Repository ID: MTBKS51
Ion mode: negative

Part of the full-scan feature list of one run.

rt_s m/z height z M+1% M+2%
979 235.825 1.0e1 - - -
980 197.805 2.1e1 - - -
980 806.642 1.7e1 - - -
980 406.272 3.5e1 - - -
980 114.932 1.7e1 - - -
980 668.525 1.3e1 - - -
981 234.823 3.8e1 - - -
981 574.423 3.5e1 - - -
981 195.810 2.0e1 - - -
981 308.753 1.4e1 - - -
981 395.268 1.3e1 - - -
981 709.569 1.1e1 - - -
981 182.988 9.1e0 - - -
981 264.169 8.3e0 - - -
982 113.929 4.2e1 - - -
982 125.929 3.3e1 - - -
982 483.324 8.0e0 - - -
982 871.416 5.1e0 - - -
982 325.187 2.0e1 - - -
982 222.841 1.1e1 - - -
983 697.494 1.5e1 - - -
983 901.676 3.0e1 - - -
983 925.226 2.8e1 - - -
983 668.498 9.6e0 - - -
984 160.839 1.2e1 - - -
984 308.758 1.2e1 - - -
984 132.929 6.8e0 - - -
984 475.317 6.1e0 - - -
985 218.826 2.8e1 - - -
985 902.665 2.6e1 - - -
985 764.570 1.7e1 - - -
985 717.566 1.6e1 - - -
985 574.435 3.3e1 - - -
985 713.177 2.4e1 - - -
985 182.992 1.3e1 - - -
985 692.540 1.1e1 - - -
986 184.861 2.6e1 - - -
986 424.331 2.1e1 - - -
986 667.503 1.9e1 - - -
986 182.983 1.4e1 - - -
986 481.335 2.2e1 - - -
986 457.312 1.1e1 - - -
986 383.699 7.1e0 - - -
987 197.810 2.0e1 - - -
987 714.173 1.3e1 - - -
987 597.394 9.1e0 - - -
987 307.754 5.1e0 - - -
988 136.890 3.8e1 - - -
988 425.099 9.2e0 - - -
988 201.857 3.3e1 - - -
988 614.447 1.9e1 - - -
988 691.532 1.6e1 - - -
989 467.327 2.6e1 - - -
989 198.863 2.0e1 - - -
989 114.935 1.8e1 - - -
989 1001.218 9.1e0 - - -
989 197.859 1.2e1 - - -
989 510.349 5.1e0 - - -
990 712.480 1.6e1 - - -
990 222.842 1.6e1 - - -
990 697.496 1.1e1 - - -
990 132.988 8.1e0 - - -
990 723.559 7.1e0 - - -
990 339.202 1.3e1 - - -
991 197.809 2.1e1 - - -
991 195.810 1.9e1 - - -
991 759.617 1.4e1 - - -
992 684.511 4.3e1 - - -
992 901.664 3.2e1 - - -
992 496.312 2.6e1 - - -
992 277.146 7.1e0 - - -
993 218.828 2.6e1 - - -
993 184.861 2.1e1 - - -
993 236.815 1.9e1 - - -
993 614.464 1.8e1 - - -
993 670.481 1.5e1 - - -
993 406.276 3.1e1 - - -
993 120.997 2.6e1 - - -
993 160.842 1.9e1 - - -
993 220.826 1.6e1 - - -
993 178.839 1.0e1 - - -
994 699.506 1.2e1 - - -
994 409.278 8.1e0 - - -
994 208.824 7.1e0 - - -
994 713.469 4.2e1 - - -
994 162.841 2.2e1 - - -
994 887.681 1.2e1 - - -
995 681.529 1.9e1 - - -
995 437.345 1.6e1 - - -
995 135.896 1.5e1 - - -
995 407.271 1.4e1 - - -
995 637.157 1.3e1 - - -
995 114.934 1.7e1 - - -
995 454.349 1.6e1 - - -
995 118.928 1.0e1 - - -
996 714.475 2.0e1 - - -
996 807.607 1.3e1 - - -
996 925.222 2.9e1 - - -
996 468.342 2.1e1 - - -
997 684.500 3.0e1 - - -
